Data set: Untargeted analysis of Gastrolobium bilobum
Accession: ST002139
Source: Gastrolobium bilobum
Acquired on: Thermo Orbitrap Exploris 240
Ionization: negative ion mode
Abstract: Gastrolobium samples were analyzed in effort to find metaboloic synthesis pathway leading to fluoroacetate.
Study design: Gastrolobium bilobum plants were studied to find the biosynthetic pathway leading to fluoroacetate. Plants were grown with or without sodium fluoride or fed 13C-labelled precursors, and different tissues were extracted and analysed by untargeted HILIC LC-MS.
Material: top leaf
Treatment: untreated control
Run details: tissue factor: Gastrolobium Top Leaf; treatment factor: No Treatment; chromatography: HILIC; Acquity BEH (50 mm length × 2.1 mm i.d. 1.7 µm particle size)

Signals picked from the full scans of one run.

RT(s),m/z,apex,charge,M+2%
25,124.984,2.3e6,-,-
25,213.917,1.2e6,-,-
25,61.988,9.1e7,-,-
26,248.894,2.8e6,-,-
26,250.892,1.3e6,-,-
26,165.019,1.2e6,-,-
26,276.868,7.7e5,-,-
26,61.988,9.5e7,-,-
26,315.930,1.5e6,-,-
26,244.897,9.7e5,-,-
26,63.993,7.7e5,-,-
26,245.895,9.5e6,-,-
26,286.897,8.8e5,-,-
26,61.988,9.4e7,-,-
26,124.984,2.6e6,-,-
27,336.879,3.4e6,-,-
27,162.940,1.3e6,-,-
27,91.004,4.1e7,-,-
27,265.912,1.8e6,-,-
27,61.988,8.2e7,-,-
27,100.934,7.8e5,-,-
27,124.984,2.5e6,-,-
27,146.966,5.1e6,-,-
28,112.986,1.1e6,-,-
28,91.004,4.1e7,-,-
28,124.984,2.5e6,-,-
29,448.183,1.4e6,-,-
29,61.988,8.1e7,-,-
29,282.902,8.9e5,-,-
29,450.198,1.3e6,1,-
30,61.988,8.3e7,-,-
30,112.986,1.2e6,-,-
30,161.914,4.1e6,-,-
30,91.004,4.1e7,-,-
30,304.078,5.8e6,1,2
30,100.934,9.4e5,-,-
31,248.922,1.5e6,-,-
31,112.986,1.4e6,-,-
31,100.934,1.0e6,-,-
32,214.880,3.9e6,1,-
32,91.004,4.0e7,-,-
32,216.877,1.2e6,-,-
32,418.099,7.3e5,-,-
32,112.986,2.3e6,-,-
34,92.007,9.0e5,-,-
34,448.183,1.2e6,1,-
34,187.861,1.1e6,1,71
35,112.986,2.9e6,-,-
35,91.004,3.8e7,-,-
35,61.988,1.3e7,-,-
35,112.986,3.9e6,1,-
36,91.004,3.8e7,1,-
36,61.988,1.4e7,-,-
36,112.986,4.3e6,1,1
36,163.040,1.5e6,1,-
36,217.108,1.5e6,1,-
36,190.928,1.2e6,-,-
36,247.999,9.8e5,1,-
36,91.004,3.9e7,1,-
36,231.932,6.1e6,-,-
36,162.982,1.7e6,1,-
37,388.089,7.2e5,1,-
37,91.004,3.8e7,-,-
38,100.934,1.0e6,-,-
38,91.004,3.8e7,1,-
39,91.004,3.9e7,-,-
39,92.007,9.7e5,-,-
39,159.030,1.4e6,-,-
40,100.934,9.5e5,-,-
40,92.007,9.2e5,-,-
41,91.004,3.9e7,-,-
41,477.104,8.2e6,1,5
41,112.986,2.6e6,-,-
41,100.934,9.8e5,-,-
41,540.100,1.7e6,-,-
42,175.061,2.8e6,-,-
43,91.004,3.8e7,1,-
43,92.007,8.9e5,-,-
44,187.061,2.6e6,1,-
44,92.007,9.5e5,-,-
45,161.082,2.0e6,1,-
45,92.007,9.3e5,-,-
45,61.988,2.6e6,-,-
46,91.004,3.8e7,-,-
46,131.035,8.8e5,-,-
46,61.988,2.7e6,-,-
47,92.007,8.9e5,-,-
47,131.035,2.0e6,1,-
47,61.988,3.5e6,-,-
48,112.986,3.3e6,-,-
48,298.037,1.5e6,-,-
49,61.988,3.7e6,-,-
49,364.089,2.0e6,1,-
49,91.004,3.9e7,-,-
50,92.007,9.1e5,-,-
50,61.988,3.8e6,-,-
51,135.051,7.4e5,-,-
52,197.043,7.9e6,1,-
52,248.040,5.0e6,-,-
52,170.024,1.5e6,-,-
